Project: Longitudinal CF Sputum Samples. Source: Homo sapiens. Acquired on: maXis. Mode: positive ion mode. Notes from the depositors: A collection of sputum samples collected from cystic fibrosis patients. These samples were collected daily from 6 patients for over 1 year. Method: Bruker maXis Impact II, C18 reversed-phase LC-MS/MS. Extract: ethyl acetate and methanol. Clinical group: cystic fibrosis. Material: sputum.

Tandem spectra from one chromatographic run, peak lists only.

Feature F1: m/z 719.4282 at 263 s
peakList = [(227.1720, 220), (229.1565, 186), (246.0891, 563), (341.2155, 145), (359.1740, 973), (360.1748, 214), (427.2338, 115), (434.2586, 165), (440.2876, 222), (455.2284, 120), (458.2407, 181), (472.2563, 686), (473.2565, 304), (474.2596, 105), (526.3067, 114), (543.3223, 139), (544.3323, 212), (554.2933, 292), (570.3588, 159), (571.3268, 1000), (572.3279, 229), (719.4288, 591)]

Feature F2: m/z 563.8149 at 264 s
peakList = [(120.0829, 562), (173.1274, 517), (187.1091, 338), (197.1254, 559), (201.1240, 304), (229.1479, 318), (233.1609, 363), (288.1341, 324), (312.1646, 1000), (313.1632, 352), (337.1035, 313), (352.2003, 352), (376.1720, 341), (379.2245, 760), (380.2215, 335), (397.2593, 346), (398.7487, 360), (401.2213, 536), (426.7411, 316), (446.4276, 324), (472.8896, 304), (477.9255, 483)]

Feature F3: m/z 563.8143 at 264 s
peakList = [(86.1003, 462), (101.1113, 247), (159.0941, 579), (173.1282, 1000), (183.1547, 268), (191.0901, 256), (197.1285, 562), (225.1206, 456), (254.1593, 311), (284.1646, 407), (294.1423, 521), (302.1716, 434), (312.1559, 730), (313.1560, 350), (351.7094, 260), (373.2223, 260), (379.3207, 233), (380.2421, 243), (397.2462, 323), (398.2466, 399), (407.2265, 604), (425.2426, 483)]

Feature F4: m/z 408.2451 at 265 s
peakList = [(86.0985, 521), (115.0515, 82), (132.1043, 231), (142.1228, 87), (155.1253, 93), (183.1155, 140), (197.1283, 431), (198.1269, 99), (199.1831, 84), (200.1402, 1000), (209.1678, 96), (228.1344, 438), (253.1671, 85), (284.1658, 127), (291.1411, 91), (309.0105, 84), (317.1870, 81), (326.1648, 347), (328.1462, 84), (341.2168, 135), (344.1758, 88), (359.6589, 86)]

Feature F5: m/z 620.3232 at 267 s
peakList = [(120.0799, 234), (189.1227, 314), (207.1154, 245), (225.1991, 190), (231.1663, 226), (235.1122, 833), (239.1470, 222), (268.1634, 181), (286.2278, 217), (299.1426, 202), (302.1509, 1000), (334.1743, 190), (411.1606, 279), (457.2705, 188), (464.2791, 243), (503.2802, 309), (564.3171, 271), (564.7191, 184), (572.2726, 188), (604.3434, 205), (617.0515, 210), (620.3259, 341)]

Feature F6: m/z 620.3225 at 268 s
peakList = [(86.0983, 174), (110.0758, 124), (120.0810, 199), (129.1045, 128), (199.1784, 177), (207.1129, 1000), (208.1137, 123), (214.1151, 122), (235.1059, 643), (334.1736, 282), (437.7262, 119), (494.7463, 144), (503.2693, 153), (534.2025, 138), (546.2197, 130), (564.2458, 121), (564.3108, 344), (565.3099, 208), (587.6688, 103), (590.9420, 155), (618.3179, 113), (620.3191, 654)]

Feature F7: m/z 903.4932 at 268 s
peakList = [(227.1816, 53), (342.2021, 99), (343.1991, 67), (441.2603, 84), (477.2675, 227), (478.2681, 102), (560.2453, 56), (588.3376, 223), (589.3406, 89), (633.3776, 75), (677.8819, 53), (678.3538, 69), (683.3804, 47), (715.3836, 81), (718.3131, 52), (727.3450, 48), (732.7301, 53), (774.6850, 49), (803.4110, 53), (850.6454, 87), (873.6480, 52), (903.4937, 1000)]

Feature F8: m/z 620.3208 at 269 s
peakList = [(199.1873, 64), (207.1150, 498), (208.1095, 87), (214.1202, 102), (228.1317, 79), (235.1071, 1000), (236.1122, 101), (263.1431, 66), (288.1991, 127), (329.1427, 64), (334.1715, 178), (335.1763, 65), (417.2516, 89), (480.7289, 69), (503.7691, 121), (546.2153, 68), (554.7637, 109), (563.2515, 93), (564.3088, 455), (565.3158, 88), (588.8093, 65), (620.3217, 461)]

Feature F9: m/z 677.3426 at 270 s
peakList = [(86.1015, 242), (120.0829, 747), (129.1040, 294), (174.0931, 218), (202.0821, 645), (219.1498, 259), (229.1181, 145), (288.2020, 187), (303.1984, 280), (331.1387, 347), (342.2083, 218), (349.1480, 1000), (350.1521, 200), (416.2824, 140), (448.2244, 287), (564.3126, 369), (565.3198, 189), (576.8019, 143), (636.3817, 155), (643.4096, 416), (668.3337, 297), (677.3396, 667)]

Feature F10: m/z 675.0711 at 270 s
peakList = [(129.1040, 588), (174.0859, 600), (186.1271, 499), (202.0812, 550), (242.1847, 323), (246.1875, 362), (263.1350, 467), (331.1366, 385), (342.2034, 328), (349.1527, 868), (361.1921, 315), (416.2836, 365), (429.2186, 321), (448.2157, 823), (520.2959, 309), (564.3161, 426), (567.7843, 322), (577.3073, 331), (633.8519, 391), (636.0521, 360), (643.4115, 1000), (672.3135, 476)]

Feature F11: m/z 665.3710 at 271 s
peakList = [(86.0982, 138), (120.0818, 166), (129.1012, 112), (147.1124, 102), (169.0984, 108), (173.1304, 1000), (174.1351, 85), (201.1253, 501), (212.1016, 98), (213.0861, 142), (263.1021, 84), (331.2364, 82), (428.2825, 414), (429.2817, 140), (442.2711, 122), (443.2436, 166), (554.2700, 85), (579.7879, 90), (588.7961, 102), (591.3520, 285), (592.3547, 177), (659.0442, 109)]

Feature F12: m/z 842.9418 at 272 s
peakList = [(120.0811, 158), (235.1112, 98), (276.1369, 102), (279.1761, 100), (377.2482, 95), (389.2145, 103), (545.3528, 104), (576.2957, 166), (581.5785, 101), (612.4322, 108), (617.3195, 126), (623.6624, 105), (646.8437, 105), (694.8471, 96), (712.4702, 125), (723.3669, 154), (746.3813, 155), (759.9011, 114), (760.3889, 236), (785.4162, 102), (839.3867, 152), (842.9460, 1000)]

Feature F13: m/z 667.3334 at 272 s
peakList = [(86.1006, 46), (120.0840, 41), (136.0774, 82), (147.1153, 61), (173.1300, 1000), (174.1333, 86), (201.1242, 414), (202.1280, 45), (260.1970, 106), (288.1530, 85), (428.2847, 306), (429.2890, 103), (588.7940, 71), (589.2917, 43), (591.3480, 278), (592.3493, 74), (601.8252, 53), (645.8442, 53), (665.3646, 70)]

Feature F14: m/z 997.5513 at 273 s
peakList = [(249.1219, 46), (674.8559, 60), (740.4306, 44), (742.6126, 46), (757.3174, 46), (768.8507, 43), (782.3967, 47), (846.7465, 43), (861.7175, 47), (866.5305, 47), (878.6537, 43), (880.4531, 43), (885.6303, 58), (922.0307, 52), (927.7173, 67), (928.4521, 44), (931.9219, 42), (949.7802, 59), (994.8741, 70), (994.9479, 53), (995.4621, 54), (997.5571, 1000)]

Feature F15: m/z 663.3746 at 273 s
peakList = [(120.0844, 41), (169.1011, 56), (173.1298, 1000), (174.1348, 76), (201.1248, 409), (202.1291, 108), (260.1968, 70), (263.0954, 53), (277.1283, 44), (288.1582, 68), (331.2279, 65), (428.2824, 325), (429.2872, 77), (457.7440, 42), (532.2999, 66), (588.7982, 101), (589.3030, 77), (591.3485, 226), (592.3467, 105), (645.3306, 63), (645.8619, 43), (659.0291, 71)]

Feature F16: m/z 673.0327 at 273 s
peakList = [(87.1034, 82), (95.0901, 73), (173.1324, 125), (201.1194, 71), (230.0729, 90), (263.1375, 1000), (292.1776, 82), (302.1744, 136), (343.1516, 89), (356.2212, 70), (375.2387, 69), (455.3188, 80), (468.7323, 71), (474.9542, 72), (521.7668, 82), (592.3019, 85), (639.7009, 88), (654.3434, 117), (666.0956, 88), (670.0448, 110), (670.3233, 111), (673.0340, 135)]

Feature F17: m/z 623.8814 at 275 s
peakList = [(185.0879, 43), (185.1657, 46), (187.1447, 116), (247.1104, 343), (248.1181, 43), (502.2650, 44), (622.0270, 1000)]

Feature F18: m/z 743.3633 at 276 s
peakList = [(201.0689, 44), (246.0888, 325), (288.2021, 75), (333.1230, 224), (349.1551, 43), (417.2407, 63), (435.1706, 68), (462.1799, 92), (463.1654, 56), (480.1895, 131), (551.2631, 40), (564.3066, 173), (565.3165, 39), (579.2588, 89), (580.2575, 42), (677.3187, 85), (677.4001, 70), (677.8315, 73), (733.8532, 76), (734.3538, 77), (734.8492, 81), (743.3622, 1000)]

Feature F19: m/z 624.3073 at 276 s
peakList = [(132.1053, 56), (185.1629, 169), (187.1447, 61), (199.1079, 57), (201.1045, 45), (213.1593, 59), (215.1362, 80), (247.1102, 730), (264.1013, 51), (339.1777, 59), (345.1688, 46), (354.6812, 42), (382.7082, 42), (435.4354, 56), (469.2541, 43), (503.7925, 54), (526.0728, 61), (555.2642, 60), (566.2401, 43), (581.2775, 47), (619.6433, 52), (622.0244, 1000)]

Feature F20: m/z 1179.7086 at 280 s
peakList = [(295.1108, 76), (341.2165, 123), (440.2788, 130), (441.2822, 127), (442.2624, 211), (497.3020, 73), (554.2725, 90), (570.3419, 73), (701.5553, 82), (721.4260, 75), (737.4428, 150), (737.5307, 83), (738.4374, 189), (739.4258, 525), (740.4442, 293), (880.7473, 88), (919.7194, 109), (971.7025, 80), (1073.6946, 85), (1121.9755, 88), (1131.0183, 100), (1179.7119, 1000)]

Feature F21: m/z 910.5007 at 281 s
peakList = [(169.1339, 523), (197.1255, 86), (229.1550, 591), (373.1478, 190), (379.2464, 78), (425.2742, 368), (426.2691, 176), (458.2316, 128), (459.2421, 90), (486.2374, 1000), (487.2367, 272), (583.2823, 125), (584.2971, 86), (632.2609, 112), (654.3484, 170), (655.3533, 140), (682.3512, 632), (683.3525, 360), (796.2607, 87), (860.7700, 81), (887.6638, 86), (910.4894, 78)]

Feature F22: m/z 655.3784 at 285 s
peakList = [(86.0995, 129), (212.1028, 383), (231.1728, 146), (243.1309, 130), (246.0903, 430), (297.1866, 132), (325.1836, 177), (341.2158, 169), (359.1736, 1000), (360.1772, 129), (425.2376, 202), (440.2847, 304), (442.2648, 940), (443.2704, 352), (444.2652, 188), (458.2432, 215), (472.2564, 610), (473.2586, 189), (509.2684, 191), (554.2951, 143), (571.3220, 581), (622.3515, 219)]

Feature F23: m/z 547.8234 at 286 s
peakList = [(86.1000, 73), (187.1517, 91), (203.0355, 80), (229.1525, 1000), (230.1243, 64), (241.1948, 85), (246.0892, 80), (261.1162, 74), (267.2404, 77), (268.1655, 66), (337.1760, 70), (343.1626, 82), (344.2002, 73), (352.9477, 77), (363.1630, 86), (366.1609, 90), (381.1484, 104), (409.1829, 70), (466.2305, 111), (468.1864, 84), (499.3190, 64), (533.2274, 66)]

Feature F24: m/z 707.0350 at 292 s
peakList = [(175.0752, 125), (185.1684, 85), (229.1528, 1000), (230.1573, 117), (243.1336, 181), (246.0908, 91), (261.1443, 101), (302.1500, 126), (345.1520, 128), (373.1986, 69), (400.6975, 74), (418.7612, 70), (449.2108, 79), (499.6569, 69), (533.2131, 70), (563.2841, 70), (578.3157, 76), (614.5538, 78), (646.3388, 79), (695.7814, 91), (700.8205, 84), (703.9335, 87)]

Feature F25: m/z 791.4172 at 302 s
peakList = [(185.1298, 94), (186.1738, 81), (297.2020, 83), (429.9964, 91), (447.2193, 93), (462.0449, 83), (578.0005, 78), (603.5349, 82), (604.5356, 204), (605.5400, 1000), (606.5580, 381), (611.9690, 90), (620.3208, 82), (672.2128, 82), (677.6902, 91), (701.0662, 79), (704.0065, 83), (708.1963, 96), (754.7609, 99), (789.4056, 87), (789.7393, 164), (791.4115, 153)]

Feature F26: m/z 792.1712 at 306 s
peakList = [(248.1306, 81), (283.1449, 89), (336.1580, 81), (339.2942, 88), (483.1694, 82), (528.7905, 85), (568.0049, 79), (605.5492, 1000), (606.5521, 358), (607.5645, 133), (636.8604, 88), (694.9104, 78), (705.7169, 80), (736.6476, 81), (749.0088, 94), (754.4211, 88), (761.4271, 125), (768.9519, 96), (776.3974, 90), (782.6664, 78), (789.7424, 100), (790.4036, 142)]

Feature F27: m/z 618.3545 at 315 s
peakList = [(132.0980, 346), (133.0868, 263), (213.1601, 603), (228.1759, 260), (231.1676, 1000), (236.1251, 319), (298.2606, 287), (357.8634, 364), (367.4263, 275), (390.2201, 239), (394.3033, 302), (427.0052, 254), (440.7912, 242), (463.8727, 242), (468.8286, 251), (503.2719, 731), (504.8430, 325), (552.8022, 263), (553.8157, 331), (586.4049, 260), (615.1027, 295), (616.4040, 266)]

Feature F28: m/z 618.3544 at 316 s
peakList = [(86.1016, 786), (102.0751, 279), (213.1616, 499), (231.1699, 1000), (232.1709, 268), (234.1229, 437), (259.1118, 252), (261.1195, 263), (387.1773, 429), (390.1776, 518), (391.1786, 504), (397.1858, 279), (417.6504, 255), (447.2522, 295), (473.2389, 228), (503.2773, 644), (503.7659, 450), (504.2753, 233), (527.0887, 279), (528.0372, 306), (560.9795, 295), (584.3043, 268)]

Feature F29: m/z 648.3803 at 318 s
peakList = [(104.0546, 78), (202.0800, 84), (217.1328, 69), (229.1532, 1000), (230.1575, 256), (287.1711, 107), (329.0655, 62), (357.1811, 61), (428.2498, 73), (448.7287, 68), (451.1122, 90), (452.1059, 75), (469.1181, 71), (470.1233, 73), (470.2616, 73), (486.2664, 79), (525.7977, 69), (565.0743, 74), (570.3523, 86), (598.3467, 152), (645.1484, 459), (646.1700, 248)]

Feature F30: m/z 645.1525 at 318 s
peakList = [(182.1113, 103), (185.1351, 96), (215.1462, 156), (226.1707, 107), (227.1153, 112), (229.1525, 363), (270.1497, 104), (287.1707, 122), (312.1525, 95), (315.1656, 197), (337.0244, 104), (387.1169, 121), (407.1148, 104), (411.0927, 438), (429.1149, 127), (431.0985, 310), (449.1297, 215), (451.1116, 211), (469.1198, 882), (470.1192, 169), (496.3476, 101), (645.1479, 1000)]

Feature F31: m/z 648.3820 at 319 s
peakList = [(183.1535, 77), (197.1202, 77), (217.1341, 198), (229.1524, 1000), (230.1525, 110), (272.1643, 89), (313.2237, 74), (315.1727, 135), (342.2362, 77), (383.2279, 133), (400.2511, 73), (410.2410, 74), (428.2668, 92), (442.2687, 89), (495.2874, 130), (554.3276, 77), (570.3582, 81), (598.3468, 154), (606.8496, 75), (640.3530, 74), (645.1502, 434), (646.1506, 198)]

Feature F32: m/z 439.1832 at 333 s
peakList = [(129.0730, 84), (129.1016, 83), (132.0509, 74), (165.0533, 89), (170.0218, 195), (171.0212, 74), (188.0332, 472), (189.0357, 119), (192.9100, 69), (197.0028, 83), (206.0445, 1000), (241.1608, 73), (286.8665, 84), (287.0988, 92), (317.1327, 76), (336.9572, 76), (347.1032, 77), (353.6700, 91), (360.1292, 116), (383.0628, 92), (383.1151, 141), (408.1177, 76)]

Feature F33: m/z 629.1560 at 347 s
peakList = [(197.0433, 42), (431.1261, 48), (435.1140, 144), (436.1187, 66), (453.1232, 1000), (453.1819, 56), (454.1270, 267), (455.1302, 44), (495.1465, 41), (629.1538, 216)]

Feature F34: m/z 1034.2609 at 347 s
peakList = [(217.1185, 1000), (218.1214, 73), (227.1186, 75), (229.1557, 153), (330.2106, 104), (331.1952, 80), (357.1804, 65), (672.9225, 92), (712.8323, 62), (821.2352, 74), (828.7438, 66), (834.8670, 64), (843.3159, 68), (854.5638, 77), (895.4043, 79), (925.5090, 66), (925.9000, 73), (933.1984, 75), (959.3648, 102), (984.0063, 104), (990.8262, 88), (1000.9042, 77)]

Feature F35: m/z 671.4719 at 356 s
peakList = [(86.1116, 96), (111.0802, 86), (129.1048, 788), (181.0890, 96), (186.0954, 83), (186.1242, 1000), (197.1663, 99), (243.1507, 131), (258.1430, 145), (268.2226, 219), (340.1964, 94), (344.3684, 83), (347.2279, 102), (390.0704, 91), (438.2088, 115), (453.3488, 213), (490.8115, 89), (548.4232, 193), (549.4162, 100), (566.4254, 460), (567.4295, 227), (671.4755, 557)]

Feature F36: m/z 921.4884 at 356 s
peakList = [(86.1005, 240), (199.0664, 218), (215.1421, 474), (243.1326, 1000), (261.1445, 530), (267.1154, 303), (295.1181, 230), (302.1293, 292), (356.2186, 208), (356.2868, 227), (366.1555, 310), (374.2260, 320), (437.1916, 485), (438.1909, 206), (491.2379, 214), (508.2607, 249), (536.2579, 286), (550.2781, 230), (604.3355, 284), (735.8889, 336), (855.9354, 258), (890.1162, 204)]

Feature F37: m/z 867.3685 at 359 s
peakList = [(130.0671, 60), (226.1601, 81), (266.1103, 73), (314.1815, 52), (415.2073, 97), (451.2025, 73), (453.1651, 1000), (454.1662, 373), (454.2159, 63), (454.2899, 53), (455.1642, 126), (456.1576, 59), (456.9521, 63), (488.2195, 59), (550.1442, 52), (553.8220, 63), (564.2653, 59), (603.5294, 94), (605.5524, 290), (662.6800, 67), (738.0244, 62), (760.6713, 78)]

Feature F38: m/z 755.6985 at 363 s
peakList = [(169.0968, 79), (184.0737, 92), (185.1688, 86), (267.1143, 99), (342.1996, 91), (361.2635, 179), (364.3091, 88), (415.2022, 85), (434.2037, 89), (437.1957, 1000), (438.1948, 627), (439.1961, 81), (453.1549, 86), (489.1178, 79), (520.5104, 215), (539.5462, 108), (564.3247, 91), (604.3319, 82), (610.5533, 86), (611.5621, 113), (636.8883, 145), (646.3461, 106)]

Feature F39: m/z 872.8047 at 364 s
peakList = [(215.1395, 330), (306.1522, 190), (343.1918, 355), (437.1909, 250), (438.2068, 129), (444.3297, 136), (453.1638, 725), (454.1675, 605), (455.1619, 1000), (456.1673, 379), (457.1897, 132), (459.2211, 208), (461.7575, 134), (462.2520, 148), (462.3439, 381), (534.7774, 132), (575.3212, 131), (689.3662, 155), (790.4457, 294), (793.4435, 213), (834.1146, 149), (872.8058, 313)]

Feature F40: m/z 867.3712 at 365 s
peakList = [(437.1897, 61), (453.1650, 1000), (454.1697, 236), (455.1638, 100), (605.5476, 52)]

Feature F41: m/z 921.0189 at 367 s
peakList = [(82.9493, 243), (236.1073, 303), (243.1344, 1000), (261.1436, 453), (356.2133, 246), (374.2276, 501), (375.2383, 248), (419.2233, 389), (469.3015, 236), (487.3081, 267), (490.2936, 267), (617.3705, 234), (760.0167, 250), (766.1501, 284), (782.4464, 425), (831.9521, 260), (846.9568, 618), (847.7761, 267), (847.9513, 659), (913.0209, 327), (913.4953, 284), (916.5005, 341)]

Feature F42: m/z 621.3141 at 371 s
peakList = [(107.0876, 114), (113.0957, 119), (117.0733, 121), (136.0759, 262), (211.0901, 123), (249.2715, 108), (270.0068, 114), (311.1264, 120), (311.1448, 160), (318.0616, 111), (321.2066, 111), (330.7364, 112), (345.1639, 108), (361.2715, 1000), (371.2322, 163), (382.0608, 126), (387.4536, 138), (410.9813, 96), (437.2130, 135), (563.2900, 110), (597.7615, 101), (615.9826, 101)]

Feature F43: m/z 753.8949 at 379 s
peakList = [(91.0560, 166), (102.0759, 147), (104.0580, 126), (184.0745, 126), (295.1081, 142), (337.1050, 221), (361.2785, 366), (362.2787, 116), (364.2607, 139), (387.2834, 166), (390.3009, 139), (392.2886, 220), (437.1912, 1000), (438.1894, 113), (438.2192, 123), (440.2704, 115), (596.1373, 120), (609.5350, 109), (611.5355, 128), (613.5637, 131), (677.8773, 105), (694.1062, 124)]

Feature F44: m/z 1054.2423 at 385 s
peakList = [(323.1292, 40), (339.2901, 43), (341.1528, 41), (358.1689, 1000), (359.1751, 208), (360.1765, 78), (471.2428, 118), (472.2717, 47), (480.3046, 55), (584.3292, 65), (814.0182, 42), (838.6120, 42), (852.4066, 41), (1054.2424, 176)]

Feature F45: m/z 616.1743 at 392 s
peakList = [(97.0669, 88), (111.0877, 97), (159.1178, 98), (187.0586, 83), (215.0514, 106), (231.0702, 91), (267.1329, 78), (305.2098, 71), (312.1791, 71), (318.1948, 71), (339.2858, 164), (343.1768, 82), (347.1821, 123), (458.2179, 91), (498.1555, 78), (499.1323, 70), (555.1573, 88), (557.1522, 314), (558.1591, 160), (601.3259, 83), (614.1691, 83), (616.1751, 1000)]

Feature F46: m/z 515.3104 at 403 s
peakList = [(104.1100, 420), (146.9824, 47), (313.2710, 85), (459.2448, 1000), (460.2482, 78), (478.3267, 96), (479.3343, 45), (485.7758, 69), (515.3128, 169)]

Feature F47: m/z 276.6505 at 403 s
peakList = [(91.0585, 146), (104.1100, 272), (112.9934, 186), (125.0012, 142), (131.0033, 266), (135.9247, 132), (149.0115, 152), (154.9425, 123), (162.9440, 110), (163.0175, 125), (167.0284, 224), (172.9509, 164), (174.9879, 177), (180.9553, 125), (181.0246, 156), (182.9913, 94), (184.0728, 1000), (192.9595, 182), (201.0034, 115), (216.9764, 428), (244.0275, 101), (258.0389, 136)]

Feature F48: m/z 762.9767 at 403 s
peakList = [(104.1089, 390), (143.1211, 53), (184.0742, 444), (274.0956, 136), (275.0974, 89), (352.2884, 74), (366.1299, 97), (376.1959, 49), (459.2489, 61), (496.3340, 193), (497.3396, 105), (498.3477, 50), (510.3455, 61), (515.3079, 270), (515.8185, 133), (518.3185, 1000), (519.3243, 123), (577.5251, 92), (578.5206, 75), (759.5925, 60), (760.5789, 290), (762.9717, 583)]

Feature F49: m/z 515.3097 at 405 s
peakList = [(104.1101, 224), (130.0642, 42), (184.0737, 111), (262.9688, 52), (313.2671, 45), (339.2893, 40), (415.2115, 47), (433.2181, 45), (455.1978, 40), (459.2466, 1000), (466.7359, 41), (475.2075, 62), (478.3257, 59), (515.3135, 48)]

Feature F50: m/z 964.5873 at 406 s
peakList = [(313.2708, 144), (339.2868, 1000), (340.2946, 91), (480.3051, 176), (481.3064, 67), (544.3304, 48)]

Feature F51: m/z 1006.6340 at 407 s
peakList = [(184.0719, 530), (185.0804, 67), (204.0952, 41), (274.0909, 41), (315.1194, 40), (339.2874, 236), (403.3064, 50), (419.2535, 63), (475.2014, 45), (506.2847, 93), (518.3398, 43), (518.4507, 40), (522.3544, 1000), (523.3622, 181), (524.2870, 151), (524.3662, 51), (525.3199, 41), (616.1683, 83), (742.0550, 46), (870.9853, 40), (875.8267, 60)]

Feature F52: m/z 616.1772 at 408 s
peakList = [(184.0717, 31), (223.0948, 31), (225.0939, 27), (237.1106, 33), (284.2925, 34), (314.0957, 28), (339.2822, 36), (373.2651, 32), (379.0529, 36), (443.7432, 38), (475.2072, 29), (475.2358, 29), (476.2123, 31), (488.7737, 32), (497.2130, 32), (504.9042, 30), (518.2139, 33), (557.1680, 380), (558.1605, 131), (559.1708, 49), (614.1847, 52), (616.1742, 1000)]

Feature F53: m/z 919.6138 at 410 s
peakList = [(198.0530, 64), (302.3003, 79), (308.2912, 90), (339.2881, 413), (340.2946, 135), (397.2672, 226), (419.2722, 74), (422.3028, 290), (438.2973, 84), (440.3132, 790), (441.3089, 157), (462.2960, 240), (463.2995, 90), (480.3041, 1000), (480.7839, 59), (481.3173, 232), (482.3608, 255), (499.7820, 59), (655.5637, 62), (656.5616, 111), (665.3093, 58), (759.7691, 64)]

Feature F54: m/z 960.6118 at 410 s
peakList = [(339.2882, 316), (340.2918, 97), (462.2967, 209), (463.3035, 50), (480.3066, 1000), (481.3106, 288), (482.3571, 337), (483.3602, 82)]

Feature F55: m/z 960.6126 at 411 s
peakList = [(104.1103, 57), (184.0737, 43), (339.2871, 290), (340.2915, 76), (462.2951, 185), (463.2949, 49), (480.3062, 1000), (481.3089, 263), (482.3579, 526), (483.3625, 130), (522.3528, 875), (523.3555, 255)]

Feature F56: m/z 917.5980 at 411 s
peakList = [(104.1107, 43), (308.2928, 50), (339.2866, 354), (340.2917, 98), (419.2565, 47), (438.2940, 516), (439.2993, 83), (462.2962, 223), (463.2959, 56), (480.3056, 1000), (481.3093, 296), (482.3119, 46), (482.3575, 436), (483.3577, 73)]

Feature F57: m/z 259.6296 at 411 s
peakList = [(97.0676, 76), (111.0536, 73), (118.9203, 114), (130.0869, 85), (136.9324, 564), (152.0221, 78), (154.9453, 255), (156.9864, 77), (162.9406, 110), (172.9531, 612), (175.9500, 82), (184.0992, 163), (190.9625, 1000), (191.0067, 94), (192.9595, 77), (194.9893, 90), (198.9677, 73), (208.9686, 137), (213.0003, 93), (216.9787, 109), (228.9687, 114), (246.9977, 94)]

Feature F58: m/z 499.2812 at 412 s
peakList = [(104.1098, 492), (184.0746, 580), (211.9704, 56), (228.9805, 67), (266.2816, 141), (267.2842, 77), (290.1602, 68), (313.2744, 82), (314.2721, 74), (339.2854, 316), (357.6515, 79), (433.2028, 89), (441.2321, 227), (451.2061, 138), (459.2462, 1000), (469.2150, 62), (475.2069, 185), (477.7783, 89), (478.3351, 62), (496.3398, 122), (497.3040, 85), (497.3351, 103)]

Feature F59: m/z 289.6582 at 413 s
peakList = [(95.0882, 114), (104.1105, 309), (125.0005, 253), (131.0031, 120), (136.9309, 91), (141.0418, 156), (163.0184, 169), (184.0731, 1000), (185.0776, 114), (190.0396, 93), (190.9604, 291), (208.0044, 103), (214.9382, 163), (216.9753, 589), (224.1047, 95), (228.9769, 109), (240.0957, 263), (246.9846, 137), (252.9575, 109), (255.9989, 207), (258.0505, 94), (272.1481, 120)]

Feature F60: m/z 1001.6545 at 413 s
peakList = [(104.1084, 66), (184.0733, 61), (480.3402, 360), (481.3456, 138), (482.3570, 147), (522.3527, 1000), (523.3547, 232), (524.3555, 41), (544.3401, 52)]

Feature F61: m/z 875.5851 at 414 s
peakList = [(126.0608, 92), (184.0731, 216), (281.1994, 62), (283.0132, 60), (284.2892, 265), (319.1707, 70), (350.1643, 67), (355.1630, 62), (379.2720, 74), (420.2841, 110), (438.2968, 1000), (438.5046, 62), (439.2952, 319), (440.2902, 98), (444.1966, 72), (473.2583, 89), (522.3464, 111), (544.3275, 235), (545.3395, 119), (605.5439, 74), (709.7454, 77), (873.5250, 77)]

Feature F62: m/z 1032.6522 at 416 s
peakList = [(104.1115, 159), (164.9220, 67), (184.0722, 151), (265.2677, 51), (288.1445, 54), (294.1873, 59), (321.1885, 47), (339.2866, 215), (340.2928, 55), (341.2950, 55), (360.1856, 49), (419.2522, 100), (450.3019, 48), (496.3118, 62), (502.3465, 76), (506.2790, 124), (522.3536, 1000), (523.3539, 525), (524.3454, 59), (525.3774, 54), (555.2707, 102), (802.4147, 55)]

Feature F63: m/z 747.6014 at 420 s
peakList = [(184.0738, 1000), (185.0750, 83), (361.2697, 118), (390.2800, 48), (603.5312, 122), (604.5361, 47), (605.5482, 261), (606.5429, 87)]
